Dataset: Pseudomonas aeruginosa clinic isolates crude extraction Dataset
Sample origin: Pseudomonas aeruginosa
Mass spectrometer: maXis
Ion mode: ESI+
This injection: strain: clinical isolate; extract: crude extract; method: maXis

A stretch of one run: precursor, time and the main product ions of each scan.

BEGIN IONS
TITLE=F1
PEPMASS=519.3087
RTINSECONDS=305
260.158 100
261.161 19
258.141 11
262.164 2
245.120 1
156.072 1
315.166 1
259.146 1
END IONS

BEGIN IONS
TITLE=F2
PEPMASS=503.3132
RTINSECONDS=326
244.163 100
260.157 72
245.167 14
261.160 13
242.147 7
244.129 5
258.180 5
159.061 4
244.259 4
276.064 3
201.072 3
217.098 3
461.145 2
333.189 2
END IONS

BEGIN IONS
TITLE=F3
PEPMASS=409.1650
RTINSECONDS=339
409.164 100
339.214 33
321.203 31
274.136 22
370.862 13
357.220 13
310.907 12
368.868 12
290.092 10
337.027 9
212.915 9
332.854 9
330.191 8
317.115 8
END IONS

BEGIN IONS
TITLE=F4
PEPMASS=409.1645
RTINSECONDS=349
409.163 100
339.210 21
321.199 9
350.861 6
340.213 6
253.919 6
363.209 6
334.860 6
352.867 6
332.968 5
357.235 5
330.396 5
333.240 5
393.376 5
END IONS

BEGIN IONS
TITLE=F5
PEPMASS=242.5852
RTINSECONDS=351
236.977 100
147.114 43
159.062 43
154.941 37
199.063 27
201.072 25
94.091 22
229.157 21
185.901 21
168.971 20
200.100 20
192.021 18
118.920 18
133.101 18
END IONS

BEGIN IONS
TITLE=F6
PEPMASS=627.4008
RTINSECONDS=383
314.201 100
341.344 39
315.204 34
312.188 14
339.171 13
342.344 12
342.164 12
299.138 11
342.245 10
353.344 10
340.171 10
625.374 8
171.015 8
272.139 8
END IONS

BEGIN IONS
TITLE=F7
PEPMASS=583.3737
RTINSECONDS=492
565.365 100
583.369 98
581.355 67
411.192 45
385.209 45
566.365 38
286.173 33
563.352 27
260.158 26
439.226 25
285.163 22
435.300 20
277.202 20
564.356 19
END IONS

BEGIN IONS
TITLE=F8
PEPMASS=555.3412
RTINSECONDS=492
555.338 100
270.177 99
272.193 58
409.280 50
553.237 39
357.181 38
298.208 31
244.162 31
286.172 30
271.181 29
553.328 23
287.174 22
211.125 21
242.145 20
END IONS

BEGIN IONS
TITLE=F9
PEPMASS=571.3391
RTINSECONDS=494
536.321 100
535.317 92
286.171 73
553.326 69
266.147 54
287.179 44
427.187 36
554.336 34
571.336 33
196.068 31
270.177 29
437.203 28
411.198 27
313.089 27
END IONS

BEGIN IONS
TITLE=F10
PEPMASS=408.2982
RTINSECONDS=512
321.201 100
339.212 98
357.223 41
340.221 40
250.170 30
322.203 20
358.221 18
148.110 17
164.100 14
343.192 13
178.116 12
341.219 11
227.240 10
158.041 10
END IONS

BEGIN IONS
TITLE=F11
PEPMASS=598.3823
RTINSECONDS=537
598.383 100
451.214 23
596.363 21
440.254 18
188.095 17
314.203 16
246.179 15
172.143 14
450.294 14
166.088 14
430.732 14
325.313 14
321.754 13
448.291 13
END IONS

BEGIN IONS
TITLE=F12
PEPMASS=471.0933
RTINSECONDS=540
172.110 100
116.050 28
345.141 16
288.195 16
174.019 15
303.216 15
197.976 15
117.047 14
112.911 14
119.082 14
429.037 14
304.197 13
469.451 13
128.140 13
END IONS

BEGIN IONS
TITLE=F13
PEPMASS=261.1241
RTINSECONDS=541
175.059 100
188.063 33
176.061 27
159.063 22
189.068 19
177.070 19
147.059 13
146.054 13
261.122 13
155.119 10
174.067 9
245.100 9
222.067 8
145.162 8
END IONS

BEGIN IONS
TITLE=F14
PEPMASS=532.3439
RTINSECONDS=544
532.344 100
465.205 12
529.311 9
231.157 7
352.807 6
188.092 6
199.170 6
523.453 6
337.293 6
397.211 6
373.201 6
377.984 6
528.946 6
349.125 5
END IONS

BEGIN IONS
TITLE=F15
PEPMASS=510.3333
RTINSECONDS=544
510.332 100
323.218 5
133.082 5
341.227 5
507.305 5
507.345 4
508.304 4
175.937 4
423.282 4
313.748 3
349.144 3
453.499 3
508.794 3
377.741 3
END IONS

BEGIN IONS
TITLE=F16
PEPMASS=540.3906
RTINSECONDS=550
286.172 100
287.176 33
260.156 23
258.143 21
540.389 10
288.184 6
236.128 4
288.220 3
538.403 3
243.151 3
197.079 3
259.022 3
204.136 3
162.050 3
END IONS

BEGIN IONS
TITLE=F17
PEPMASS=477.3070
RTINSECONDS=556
153.050 100
477.305 77
171.059 64
365.187 46
154.053 37
305.160 31
135.040 25
417.290 25
367.187 24
475.339 22
107.045 20
418.263 20
155.064 18
474.328 17
END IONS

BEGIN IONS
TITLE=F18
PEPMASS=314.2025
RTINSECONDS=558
175.058 100
314.203 100
146.056 49
186.051 33
176.063 31
174.052 23
188.065 23
147.065 14
202.081 14
200.069 10
189.075 9
230.108 9
216.094 9
214.075 9
END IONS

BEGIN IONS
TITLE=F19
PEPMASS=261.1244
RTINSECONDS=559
175.057 100
147.065 31
188.066 20
176.062 16
248.127 16
98.860 11
131.078 11
146.058 11
215.034 10
187.054 10
105.911 10
162.052 10
189.071 10
246.119 9
END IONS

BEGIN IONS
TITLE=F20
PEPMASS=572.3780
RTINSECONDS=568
572.379 100
286.172 66
266.128 34
287.174 27
570.436 22
461.285 19
400.237 19
288.188 18
513.357 17
202.112 16
161.918 15
212.069 15
400.758 15
241.959 15
END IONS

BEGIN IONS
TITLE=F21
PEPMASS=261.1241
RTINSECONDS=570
175.058 100
188.065 22
146.056 19
176.062 15
189.073 15
202.080 12
261.124 11
159.066 8
155.038 7
233.200 7
92.964 7
244.266 7
147.064 6
190.069 6
END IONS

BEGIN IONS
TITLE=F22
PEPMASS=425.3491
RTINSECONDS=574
425.347 100
242.906 11
244.882 10
332.391 8
343.831 8
320.852 8
240.915 8
423.363 7
311.111 7
365.228 6
239.108 6
184.973 6
241.915 6
337.063 6
END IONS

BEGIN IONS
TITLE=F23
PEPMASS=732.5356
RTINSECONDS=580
591.519 100
592.519 39
593.526 10
282.268 9
589.507 6
226.948 5
353.296 4
163.143 4
313.268 4
322.305 4
239.233 4
334.199 3
171.786 3
394.250 3
END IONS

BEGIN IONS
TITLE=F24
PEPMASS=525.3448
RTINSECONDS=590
525.339 100
313.172 94
285.141 55
270.178 52
286.144 44
314.175 38
235.160 21
263.194 18
501.347 17
252.872 16
450.931 16
242.150 14
264.188 14
343.178 14
END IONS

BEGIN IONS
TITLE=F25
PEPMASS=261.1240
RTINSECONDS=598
175.057 100
147.064 20
261.123 19
248.120 12
188.067 12
176.065 11
115.894 9
247.121 8
249.017 7
195.160 7
101.095 7
201.105 7
162.045 7
74.933 6
END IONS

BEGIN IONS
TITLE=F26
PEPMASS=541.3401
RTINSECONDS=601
541.338 100
258.141 12
286.174 7
158.049 7
200.951 6
145.894 6
217.098 6
74.994 6
206.850 6
422.814 6
158.955 6
265.950 6
360.824 6
404.406 6
END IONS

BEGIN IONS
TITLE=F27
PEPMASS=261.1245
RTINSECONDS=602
175.058 100
261.126 36
176.065 16
188.066 12
189.078 10
147.064 9
146.068 8
174.052 8
189.111 8
245.111 7
246.116 7
114.868 7
131.838 7
137.022 6
END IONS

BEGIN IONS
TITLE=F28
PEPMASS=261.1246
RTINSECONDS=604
175.059 100
261.124 26
189.072 23
188.066 19
202.075 17
147.059 16
176.060 14
104.046 13
67.058 9
138.902 9
146.057 9
68.093 9
123.074 9
164.005 8
END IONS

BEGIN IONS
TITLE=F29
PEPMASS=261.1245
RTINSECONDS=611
175.057 100
261.126 49
147.062 26
176.059 17
189.068 16
188.064 15
190.077 13
248.131 11
136.919 11
68.939 11
93.055 11
103.898 11
162.040 11
249.954 10
END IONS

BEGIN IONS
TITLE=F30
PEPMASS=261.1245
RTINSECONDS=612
175.058 100
188.067 22
147.064 17
158.055 16
261.124 12
259.139 12
248.127 10
83.914 10
259.204 9
117.965 9
230.082 9
176.063 9
93.981 8
148.067 8
END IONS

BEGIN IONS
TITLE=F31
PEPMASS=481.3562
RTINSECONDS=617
481.355 100
263.190 34
313.168 29
264.191 12
230.928 10
370.922 10
289.144 9
208.940 9
314.170 9
179.096 8
314.197 8
479.274 8
311.248 8
290.156 8
END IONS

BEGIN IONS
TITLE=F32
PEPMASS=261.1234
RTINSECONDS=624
175.058 100
176.060 35
188.064 14
147.063 14
167.965 10
190.081 8
145.071 8
248.125 7
117.057 7
158.051 7
148.077 7
233.100 6
202.080 6
101.879 6
END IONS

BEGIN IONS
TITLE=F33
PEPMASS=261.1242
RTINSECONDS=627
175.057 100
188.068 48
176.063 18
66.032 15
148.069 15
211.901 15
218.125 14
144.076 14
122.097 13
214.103 13
73.058 13
50.063 12
160.051 11
173.092 11
END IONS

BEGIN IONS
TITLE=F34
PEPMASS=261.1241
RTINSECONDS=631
175.058 100
147.063 25
188.062 19
176.063 17
127.829 12
214.113 12
128.053 11
58.932 11
105.027 11
158.091 10
118.062 10
123.079 10
202.089 10
174.048 10
END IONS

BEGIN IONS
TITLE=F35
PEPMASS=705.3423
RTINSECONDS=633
569.371 100
570.371 43
226.946 35
362.916 21
173.074 15
571.372 11
294.928 8
553.375 8
572.368 7
703.416 5
260.156 4
313.172 4
227.948 4
568.407 4
END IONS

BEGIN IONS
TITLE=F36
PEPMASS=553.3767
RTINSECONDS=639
313.173 100
314.177 30
553.375 26
263.191 9
551.341 4
312.161 4
315.172 4
273.184 3
294.173 3
262.781 3
298.984 2
276.160 2
222.242 2
224.853 2
END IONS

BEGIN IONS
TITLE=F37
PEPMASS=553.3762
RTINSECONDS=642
313.172 100
314.175 23
553.374 12
263.190 11
264.187 3
299.186 3
315.173 3
296.196 3
286.170 3
243.937 2
550.278 2
90.978 2
313.875 2
180.943 2
END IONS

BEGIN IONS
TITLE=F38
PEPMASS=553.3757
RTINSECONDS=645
313.173 100
553.375 22
314.176 14
263.191 12
315.172 10
551.331 6
226.941 5
295.186 5
312.163 4
491.822 4
503.545 4
57.016 4
196.833 4
302.174 3
END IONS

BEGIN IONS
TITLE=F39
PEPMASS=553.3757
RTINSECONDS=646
313.173 100
553.375 37
314.173 21
263.186 10
315.175 10
226.943 6
297.199 6
551.337 5
297.173 5
312.748 5
293.135 5
314.877 4
330.887 4
84.922 4
END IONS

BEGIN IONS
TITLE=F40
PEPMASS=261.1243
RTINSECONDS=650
175.057 100
176.064 36
147.063 33
188.064 31
261.125 31
146.058 25
130.059 21
189.070 19
233.161 16
200.107 15
185.100 14
247.134 14
92.107 14
162.048 13
END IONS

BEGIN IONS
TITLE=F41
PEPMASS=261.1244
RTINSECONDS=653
175.058 100
146.055 30
248.123 24
147.067 22
188.064 19
79.907 19
189.073 17
158.056 16
204.104 14
186.051 14
191.102 14
244.102 13
247.125 13
259.140 13
END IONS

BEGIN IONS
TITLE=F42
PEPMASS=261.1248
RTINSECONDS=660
175.058 100
261.124 27
248.118 21
147.062 18
176.062 18
189.073 18
52.920 12
148.065 12
146.051 11
186.049 11
202.078 11
95.060 11
75.970 10
200.109 10
END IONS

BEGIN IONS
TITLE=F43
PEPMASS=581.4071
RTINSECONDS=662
313.172 100
341.203 55
581.408 44
342.208 18
314.175 18
226.946 8
263.192 8
291.223 7
343.206 7
286.174 5
158.961 4
243.934 4
344.204 4
308.898 4
END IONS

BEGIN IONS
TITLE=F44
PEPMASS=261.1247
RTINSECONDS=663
175.057 100
176.063 33
261.128 28
188.066 16
146.055 14
119.072 10
130.064 9
174.963 9
241.035 9
148.086 8
189.076 8
233.108 8
147.064 8
133.046 8
END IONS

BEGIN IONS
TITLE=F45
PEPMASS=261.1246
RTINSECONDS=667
175.057 100
188.067 24
162.052 14
186.051 14
147.062 13
261.123 12
189.071 12
245.113 12
174.047 12
176.061 12
181.843 11
106.091 10
249.140 9
159.064 9
END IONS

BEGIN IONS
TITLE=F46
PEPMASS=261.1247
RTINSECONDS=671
175.058 100
176.063 26
188.064 23
147.063 23
261.123 20
248.125 16
146.056 15
189.078 12
118.062 11
130.061 11
206.939 9
100.911 9
136.900 9
186.085 9
END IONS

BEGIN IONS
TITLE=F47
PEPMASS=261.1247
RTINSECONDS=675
175.058 100
261.125 39
147.065 26
248.135 24
188.065 21
212.936 16
174.051 15
235.118 14
216.126 14
247.129 14
177.063 13
244.111 13
120.133 13
175.120 13
END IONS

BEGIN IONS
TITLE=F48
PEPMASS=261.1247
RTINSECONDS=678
175.056 100
261.124 73
188.064 29
248.128 22
147.066 20
176.059 18
133.048 17
171.814 16
189.073 14
141.893 13
125.017 13
185.076 13
74.889 12
177.068 12
END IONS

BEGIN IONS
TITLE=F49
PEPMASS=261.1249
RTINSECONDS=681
175.058 100
261.124 36
130.058 34
176.061 22
147.065 21
188.066 19
248.122 14
119.867 14
159.201 13
241.127 13
146.058 13
161.008 13
123.090 12
138.994 12
END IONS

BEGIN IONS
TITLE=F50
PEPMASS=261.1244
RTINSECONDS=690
175.057 100
188.063 18
152.019 15
176.064 14
147.064 13
187.061 13
109.052 13
144.038 12
206.087 12
261.121 11
244.094 11
130.064 10
148.064 10
246.119 10
END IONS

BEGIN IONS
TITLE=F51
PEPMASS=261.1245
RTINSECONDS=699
175.058 100
261.124 41
176.063 29
173.126 15
147.063 15
246.108 15
161.041 13
134.923 12
156.082 12
131.070 12
200.959 11
220.095 11
242.117 11
133.064 11
END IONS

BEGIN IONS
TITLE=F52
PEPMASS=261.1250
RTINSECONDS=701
175.059 100
261.124 28
176.064 24
245.110 14
188.067 11
157.060 11
127.069 10
247.123 9
152.859 9
158.056 9
130.060 9
259.138 9
159.068 8
186.043 8
END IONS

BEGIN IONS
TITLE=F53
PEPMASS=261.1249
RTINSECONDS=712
175.057 100
176.063 25
261.122 23
147.065 21
188.063 16
246.110 10
174.799 9
189.071 9
186.084 8
193.800 8
248.122 8
151.164 8
190.080 8
201.064 8
END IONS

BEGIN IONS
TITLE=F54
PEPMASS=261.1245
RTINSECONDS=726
175.057 100
261.124 56
188.065 25
248.158 14
97.059 14
249.129 13
123.874 12
159.068 12
120.042 12
176.062 11
189.072 11
124.868 11
154.998 11
250.898 10
END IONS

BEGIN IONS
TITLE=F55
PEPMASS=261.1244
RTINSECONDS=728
175.059 100
147.062 40
261.128 38
188.066 37
176.060 25
248.127 20
135.820 13
214.972 13
118.062 12
120.070 12
201.134 12
230.943 12
189.075 12
203.083 12
END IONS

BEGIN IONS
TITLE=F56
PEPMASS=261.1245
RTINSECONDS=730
175.058 100
261.124 58
188.065 36
147.065 33
176.059 33
189.070 28
248.114 22
248.989 20
78.872 20
202.080 20
216.155 20
245.109 19
129.899 18
177.061 18
END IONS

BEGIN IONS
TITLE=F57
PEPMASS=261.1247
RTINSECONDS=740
175.058 100
246.108 18
147.061 16
261.122 16
256.117 15
125.102 12
166.853 11
245.109 11
231.085 10
135.892 10
143.990 9
146.058 9
237.929 9
153.861 9
END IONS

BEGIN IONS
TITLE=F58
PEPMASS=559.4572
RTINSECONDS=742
303.221 100
226.949 38
304.219 32
230.926 18
308.891 16
206.190 15
279.221 12
514.729 12
198.946 12
313.259 12
552.955 12
174.931 12
224.895 11
158.956 11
END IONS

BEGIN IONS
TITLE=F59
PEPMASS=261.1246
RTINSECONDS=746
175.057 100
176.060 33
261.126 26
248.130 19
130.062 17
162.047 11
200.813 11
158.059 11
190.080 10
146.054 9
189.081 9
159.066 9
152.051 9
188.061 9
END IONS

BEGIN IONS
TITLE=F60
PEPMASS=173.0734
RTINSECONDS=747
159.089 100
160.095 70
145.072 41
156.077 25
158.092 23
171.099 19
118.067 17
105.968 17
115.011 16
117.062 16
117.044 16
170.093 15
146.091 15
154.058 14
END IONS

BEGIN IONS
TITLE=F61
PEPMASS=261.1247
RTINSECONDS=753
175.059 100
261.126 62
147.064 22
148.065 22
189.076 19
176.059 19
58.913 16
188.067 15
247.760 14
186.055 13
159.063 13
175.026 13
162.047 12
142.030 12
END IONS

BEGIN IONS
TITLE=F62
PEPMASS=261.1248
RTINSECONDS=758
175.058 100
261.127 54
147.064 30
248.125 27
176.064 22
188.065 21
233.103 16
162.052 14
79.024 14
50.953 12
45.914 12
146.058 12
222.123 12
259.143 11
END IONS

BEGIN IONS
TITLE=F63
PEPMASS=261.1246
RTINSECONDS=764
175.058 100
188.066 46
261.125 44
147.062 30
247.124 30
49.005 22
113.144 21
214.122 17
189.069 17
245.122 17
132.039 16
248.158 16
176.063 15
249.118 15
END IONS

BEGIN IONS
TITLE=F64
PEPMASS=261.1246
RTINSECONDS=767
175.057 100
245.109 34
188.065 33
261.124 31
189.076 30
147.061 26
165.868 20
103.083 15
220.106 15
190.088 15
234.106 15
56.941 14
109.097 14
248.126 14
END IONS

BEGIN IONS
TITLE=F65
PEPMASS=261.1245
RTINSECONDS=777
175.058 100
261.126 47
248.124 23
146.055 18
176.062 18
100.917 11
234.103 11
147.065 11
139.160 11
232.096 10
233.108 9
130.062 9
159.063 9
246.147 9
END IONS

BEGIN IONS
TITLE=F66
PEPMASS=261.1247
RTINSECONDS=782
175.059 100
261.126 46
248.118 28
133.050 15
202.004 14
229.148 13
191.080 13
146.058 13
130.064 12
147.065 12
188.069 12
221.095 12
259.143 12
176.064 11
END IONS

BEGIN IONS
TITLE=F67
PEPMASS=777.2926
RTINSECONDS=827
421.031 100
422.027 57
463.080 32
424.028 14
439.038 14
411.087 13
423.028 12
425.022 11
466.078 10
153.063 10
440.040 9
600.234 9
465.074 9
358.154 9
END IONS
